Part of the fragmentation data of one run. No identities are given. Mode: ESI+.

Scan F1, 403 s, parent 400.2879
strong (>30%): 400.285
medium (5-30%): 295.181 299.142 343.096 375.032 347.231 398.241 285.770 354.667 227.122 129.098 217.118 332.136 211.204 349.947 246.076 150.011 258.074

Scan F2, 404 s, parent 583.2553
strong (>30%): 583.258 297.124
medium (5-30%): 298.127 299.140 236.102 570.533 400.818 475.176 451.213 237.101 329.140 567.219 581.160
weak (<5%): 203.084 581.393 149.132 283.107 310.103

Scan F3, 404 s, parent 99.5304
strong (>30%): 87.003 88.022
medium (5-30%): 96.008 82.994 88.002 79.021 86.003 91.007 95.989 90.946 96.999 74.933

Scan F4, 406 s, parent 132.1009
strong (>30%): 132.101 86.095
medium (5-30%): 88.001 98.017 86.976 90.908 120.025 98.000

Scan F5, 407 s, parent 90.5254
strong (>30%): 88.022 79.017
medium (5-30%): 87.003 78.001

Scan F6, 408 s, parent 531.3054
strong (>30%): 531.307 477.268 495.274 397.305
medium (5-30%): 415.320 130.051 411.018 515.194 379.288 513.285 310.204 478.261 213.166 279.207 309.216 483.134 164.035 253.054

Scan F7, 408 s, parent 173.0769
strong (>30%): 173.077
medium (5-30%): 131.926 150.015 132.917 109.102 134.058 155.119 130.063 125.967 154.076 149.932 155.978 168.984 132.001

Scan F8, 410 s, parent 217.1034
strong (>30%): 217.104
medium (5-30%): 133.930 168.037 175.025 152.966 118.088 165.154 204.050 158.006 203.004
weak (<5%): 176.968 192.986 98.985 140.997 142.980 170.996 206.991 140.007

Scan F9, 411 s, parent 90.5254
strong (>30%): 88.022 79.019
medium (5-30%): 87.002 77.991 80.086

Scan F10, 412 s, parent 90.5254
strong (>30%): 88.022
medium (5-30%): 87.005 79.019 78.981 89.022

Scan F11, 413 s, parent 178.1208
strong (>30%): 178.122
medium (5-30%): 119.052 112.002 139.987 154.000 125.961 145.051 116.000 116.997 159.064 133.084 171.952 91.051 112.955 150.006 151.068
weak (<5%): 175.030 149.011

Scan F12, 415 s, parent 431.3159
strong (>30%): 413.305 431.316
medium (5-30%): 414.310 227.180 255.206 213.163 305.208 199.153 159.113 131.080 344.076 395.297 171.118 157.098 331.233 415.311 185.129 254.212

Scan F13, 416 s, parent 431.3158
strong (>30%): 413.307 431.316 414.302
medium (5-30%): 145.099 395.287 213.171 254.199 396.298 413.247 173.131 242.195 331.228 81.069 285.187 415.318 119.076 188.037 197.132

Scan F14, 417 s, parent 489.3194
strong (>30%): 489.317
medium (5-30%): 397.678 340.676 429.246 318.134 195.097 282.987 159.111 173.019 350.046 317.203 169.060 315.276 339.107 354.963 369.155 371.172 449.029

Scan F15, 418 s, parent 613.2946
strong (>30%): 613.297 148.074 281.125 285.124 299.142
medium (5-30%): 383.335 239.124 266.101 333.150 460.189 417.341 611.014 340.195 109.098 165.123 575.005 282.107 314.166

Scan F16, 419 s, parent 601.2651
strong (>30%): 253.133 254.140 287.142
medium (5-30%): 255.148 271.107 225.102 239.116 601.260 313.122 240.118 599.250 130.047 581.246 253.094 272.115 228.119 211.117 238.105

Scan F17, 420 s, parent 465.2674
strong (>30%): 465.266
medium (5-30%): 175.146 355.154 369.178 229.195 161.130 339.271 121.107 287.097 201.153 243.205 211.144 253.826 215.183 245.287 149.128 163.148 131.066

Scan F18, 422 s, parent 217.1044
strong (>30%): 217.103
medium (5-30%): 177.010 86.014 157.131 174.962 211.016 98.975 88.954 193.019 162.057 176.971 192.995 139.066 155.973 159.005 212.029 206.038
weak (<5%): 185.094

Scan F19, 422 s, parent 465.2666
strong (>30%): 465.269
medium (5-30%): 355.150 201.168 358.188 383.185 165.096 268.182 121.099 386.146 354.991 169.105 375.944 456.254 173.138 301.126 95.083 297.125 341.245

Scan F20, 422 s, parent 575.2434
strong (>30%): 130.050 575.247 557.245
medium (5-30%): 572.404 135.119 539.246 572.283 530.026 464.108 241.129 446.199 531.503 537.140 491.191 528.492 568.332 288.116 333.100

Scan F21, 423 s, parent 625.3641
strong (>30%): 625.370 395.292 413.306 622.026
medium (5-30%): 299.140 342.177 623.027 623.349 607.349 330.175 213.148 613.243 241.137 415.321 239.121 215.139 589.350 199.150

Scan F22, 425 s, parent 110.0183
strong (>30%): 87.004
medium (5-30%): 98.016 79.001 86.027 97.000 78.000 86.004 106.018 96.009 88.022 99.012 96.987 88.005

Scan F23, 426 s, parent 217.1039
strong (>30%): 217.103
medium (5-30%): 141.827 184.122 174.953 151.072 123.119 171.088 133.969 195.014 160.998 161.115 176.992
weak (<5%): 149.010 140.983 134.979 192.972 201.075 151.923

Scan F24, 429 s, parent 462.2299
strong (>30%): 444.220 460.320 414.307
medium (5-30%): 117.072 256.067 339.176 163.020 135.045 238.060 357.187 107.084 173.040 190.088 384.198 182.102 95.087 323.192 95.011

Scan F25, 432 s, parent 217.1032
strong (>30%): 217.102
medium (5-30%): 177.014 174.954 98.974 158.009 133.922 176.023 176.974 135.925 189.997 211.979 172.011 153.938 181.167 140.999 157.006 191.973
weak (<5%): 170.980

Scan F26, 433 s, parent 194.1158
strong (>30%): 194.117
medium (5-30%): 164.987 132.044 135.044 155.079 135.003 136.978 152.932 170.969 109.062 146.976 150.138 154.061 183.089
weak (<5%): 110.973

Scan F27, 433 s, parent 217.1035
strong (>30%): 217.104
medium (5-30%): 97.989 176.021 173.985 183.120 196.112 107.070 149.012 159.004 132.902 98.969 151.939 119.001 161.021 185.074 201.096 162.106
weak (<5%): 174.989

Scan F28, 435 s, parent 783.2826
strong (>30%): 783.286 299.139 475.170 485.150
medium (5-30%): 355.099 497.150 300.140 486.148 337.084 476.168 437.187 351.130 666.223 641.237 309.126 761.282 665.255 305.124

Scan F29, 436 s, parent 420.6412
strong (>30%): 299.140 409.134 343.098 325.084
medium (5-30%): 287.135 355.097 400.125 361.104 300.142 301.086 241.126 341.155 357.113 291.107 337.091 227.115 226.111 170.098

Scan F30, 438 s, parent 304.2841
strong (>30%): 304.285
medium (5-30%): 256.264 257.267
weak (<5%): 122.080 224.236 118.086 286.281 113.061 287.203 269.147 302.272 98.857 205.121 247.151 208.818 113.964

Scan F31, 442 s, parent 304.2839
strong (>30%): 304.285 302.270
weak (<5%): 116.070 256.261 102.056

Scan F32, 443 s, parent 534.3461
strong (>30%): 463.284 383.331 454.390 481.297 534.354
medium (5-30%): 401.341 464.289 384.328 459.341 402.341 199.145 137.130 147.122 121.101 482.308 255.210 465.280 424.989

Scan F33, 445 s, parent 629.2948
strong (>30%): 299.138 331.164
medium (5-30%): 285.125 629.294 332.167 300.141 243.113 255.112 329.147 272.146 301.149 239.112 333.186
weak (<5%): 198.094 271.139 446.128

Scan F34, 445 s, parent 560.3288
strong (>30%): 560.330
medium (5-30%): 142.936 405.213 473.312 450.292 337.264 393.861 558.279 368.073 517.867
weak (<5%): 292.115 399.096 516.492 531.744 162.089 506.272 109.063 498.521

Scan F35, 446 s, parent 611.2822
strong (>30%): 611.280 130.048
medium (5-30%): 88.039 131.083 555.259 573.233 490.660 299.143 507.102 595.255 590.277 608.257 459.272 334.069 445.104 149.129 259.060 481.097

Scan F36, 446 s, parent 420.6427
strong (>30%): 299.137 343.095 409.136 300.141 287.141 361.105
medium (5-30%): 341.147 325.090 344.098 400.134 283.077 301.090 355.100 329.146 356.098 212.122 397.114 337.098

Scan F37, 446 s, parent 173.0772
strong (>30%): 173.078
medium (5-30%): 131.927 150.016 132.957 137.969 171.099
weak (<5%): 170.967 154.962 160.021 109.101 132.891 126.001 132.004 133.930 150.962 158.048

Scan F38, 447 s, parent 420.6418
strong (>30%): 299.139 287.137 409.135
medium (5-30%): 343.100 341.155 325.086 300.138 301.084 283.073 271.142 361.107 241.130 369.111 240.121 385.112 401.120 355.097 225.100

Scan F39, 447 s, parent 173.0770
strong (>30%): 173.076
medium (5-30%): 155.976 131.936 132.103 98.066 142.076 99.003 131.972 149.000 132.954 149.938 110.056
weak (<5%): 154.968 151.936

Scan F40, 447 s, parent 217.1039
strong (>30%): 217.104
medium (5-30%): 133.926 149.059 192.995 192.967 214.967 151.983 174.955 156.977 151.938 184.011 195.985 150.967 116.991 158.014 206.091 204.020
weak (<5%): 116.005

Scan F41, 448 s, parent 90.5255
strong (>30%): 87.004 79.017 88.023 77.996

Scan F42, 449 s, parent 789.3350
strong (>30%): 327.169
medium (5-30%): 475.171 789.338 328.172 299.137 241.131 458.160 613.293 437.185
weak (<5%): 287.140 300.140 476.168 613.260

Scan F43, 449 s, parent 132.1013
strong (>30%): 132.100 86.095
medium (5-30%): 97.013 120.029 121.035 97.111
weak (<5%): 90.884

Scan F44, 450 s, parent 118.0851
strong (>30%): 118.086
medium (5-30%): 85.005 98.978
weak (<5%): 94.940

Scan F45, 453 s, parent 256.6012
strong (>30%): 135.079 245.092 236.088 156.041 254.096 136.083 107.088 169.053
medium (5-30%): 119.083 191.974 191.012 111.043 190.071 177.092 214.987 239.149 158.994 225.021

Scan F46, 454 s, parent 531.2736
strong (>30%): 119.085 531.274
medium (5-30%): 133.064 263.128 120.087 118.085 397.198 411.177 135.080
weak (<5%): 307.112

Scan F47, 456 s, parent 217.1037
strong (>30%): 217.105
medium (5-30%): 147.068 145.098 114.053 151.934 134.995 159.078 174.952 176.028 125.968 210.985 135.029 158.015 158.922 198.972 140.004 194.988
weak (<5%): 133.929

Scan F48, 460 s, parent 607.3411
strong (>30%): 607.338
medium (5-30%): 130.049 604.357 392.999 165.089 299.137 257.229 213.156 416.335 448.252
weak (<5%): 146.058 253.278 457.263 605.384 560.871 273.214 378.147 191.159

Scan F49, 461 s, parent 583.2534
strong (>30%): 583.256 299.140
medium (5-30%): 566.246 509.219 553.209 565.239 239.118 300.147 508.208 564.371 104.105 281.127 422.223 225.101 415.190 494.187 480.178 546.345

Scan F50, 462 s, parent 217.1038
strong (>30%): 217.104
medium (5-30%): 135.925 187.010 173.982 117.038 213.008 194.977 158.993 174.991 210.986 139.998 105.045
weak (<5%): 155.977 151.937 132.943 198.036 116.971 133.985

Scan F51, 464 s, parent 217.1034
strong (>30%): 217.104
medium (5-30%): 212.998 140.002 136.953 143.963 206.099 84.961 176.947 215.088 101.095 153.936 194.963 151.913 195.026 92.949 192.973 146.187 155.974

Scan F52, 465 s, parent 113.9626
strong (>30%): 113.964
medium (5-30%): 100.028 91.023 108.954 99.004 104.020 90.948

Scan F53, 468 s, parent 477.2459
strong (>30%): 477.249 241.029
medium (5-30%): 356.227 151.982 122.025 120.010 335.250 153.992 304.261 123.030 139.109 266.935 431.220 368.967 252.230
weak (<5%): 280.999 357.243 136.125

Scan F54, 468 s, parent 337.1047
strong (>30%): 337.104
medium (5-30%): 335.161 320.110 278.133 199.062 74.932 327.044 269.115 282.044 335.093 236.121 262.981 294.989 271.042 271.953 310.960 201.973 308.097

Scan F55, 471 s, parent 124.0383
strong (>30%): 124.038
weak (<5%): 113.963 80.048 99.946 113.018 100.028 88.019 97.024 82.999 78.036

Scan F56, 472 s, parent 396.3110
strong (>30%): 396.312
medium (5-30%): 380.319 379.310 85.029 227.135 358.216 381.320 341.142 133.064 97.101 293.178 365.076 296.015 261.061 329.058 377.088 210.117 371.208

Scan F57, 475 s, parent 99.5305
strong (>30%): 97.009 88.003 78.001 87.003 89.065 89.001 98.009 96.010

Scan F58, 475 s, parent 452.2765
strong (>30%): 452.280 311.260
medium (5-30%): 280.265 434.260 248.023 123.121 177.045 421.195 363.733 391.226 81.066 263.163 165.092 281.253 284.126 400.079 318.163 420.244

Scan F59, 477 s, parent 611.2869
strong (>30%): 611.287
medium (5-30%): 297.122 325.154 298.123
weak (<5%): 326.158 451.210 327.163 237.102 239.115 269.129 279.111 225.100 253.130 299.142 465.220 272.122 523.232 238.108

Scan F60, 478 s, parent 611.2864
strong (>30%): 611.287
medium (5-30%): 297.123 325.154 326.158
weak (<5%): 299.140 298.125 269.130 237.102 227.117 279.111 209.105 297.160 253.129 450.202 451.212 327.164 436.187 523.235

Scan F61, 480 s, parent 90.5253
strong (>30%): 79.018 88.003
medium (5-30%): 88.023 87.003 88.113 88.999 78.096 81.906

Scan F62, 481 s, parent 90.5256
strong (>30%): 88.022 87.004 79.019
medium (5-30%): 88.005 87.116

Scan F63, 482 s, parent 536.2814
strong (>30%): 536.283
medium (5-30%): 235.019 177.998 177.030 298.047 122.027 130.051 358.239 211.020 308.255 162.022 360.254 312.233
weak (<5%): 124.022 298.016 151.982 195.023 152.196

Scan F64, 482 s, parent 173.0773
strong (>30%): 173.079
medium (5-30%): 131.928 149.937 137.969 151.898 126.923 140.958 150.939 133.928 155.072 150.015 149.985 149.962 101.007 128.984 155.971
weak (<5%): 153.954 154.963

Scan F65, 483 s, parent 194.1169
strong (>30%): 194.118
medium (5-30%): 170.954 140.996 135.044 142.976 190.916 133.005 89.049 117.996 135.968

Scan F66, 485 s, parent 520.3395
strong (>30%): 184.073 520.340
medium (5-30%): 185.075 124.999

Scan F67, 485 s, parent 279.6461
strong (>30%): 240.099 184.075 181.024 215.928 131.001 124.997 213.955 244.076 261.161
medium (5-30%): 99.046 118.920 166.056 231.208 214.940 221.025 239.133 136.929 139.031

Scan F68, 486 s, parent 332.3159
strong (>30%): 332.317
medium (5-30%): 285.301 284.293
weak (<5%): 280.125 280.151 141.137 122.079 229.158 304.143 293.162 263.061 99.115 202.106 139.095 184.075 227.200 264.811 94.069

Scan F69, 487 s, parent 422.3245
strong (>30%): 422.329
medium (5-30%): 85.028
weak (<5%): 351.203 282.978 81.071 184.068 241.191 109.103 170.104 405.497 95.082 165.164 414.733 398.114 145.102 242.984 88.040 97.103

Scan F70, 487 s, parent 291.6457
strong (>30%): 184.072 240.098 167.041
medium (5-30%): 249.072 124.998 248.158 256.006 255.127 245.977 117.998 136.932 172.040 202.955 195.935 210.058 192.050 203.179 220.027

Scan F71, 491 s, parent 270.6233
strong (>30%): 136.929 154.941 228.977 246.986 172.953 192.955
medium (5-30%): 210.965 210.951 230.995 151.042 131.001 257.082 240.094 77.002 180.957 190.960 195.137 232.076

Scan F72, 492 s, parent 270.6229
strong (>30%): 210.972 154.942 136.911 97.062 136.931 238.083 129.950 211.160 190.965 147.116 169.033
medium (5-30%): 181.024 225.168 102.922 145.034 118.916 191.111 124.085

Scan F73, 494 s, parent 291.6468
strong (>30%): 162.946 184.074 112.992 240.099 104.106 167.043 192.957 136.930 198.966 216.974 262.112
medium (5-30%): 119.087 172.001 261.103 210.968 180.953 105.073 253.097

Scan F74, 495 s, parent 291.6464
strong (>30%): 184.073 166.062 88.039
medium (5-30%): 104.107 272.121 136.926 240.096 118.919 154.940 283.144 175.028 211.980 256.127 210.968 202.116 124.996 259.995 121.100

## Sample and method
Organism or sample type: Mus musculus
Instrument: maXis
Study: CalTech murine model autism study
Keywords: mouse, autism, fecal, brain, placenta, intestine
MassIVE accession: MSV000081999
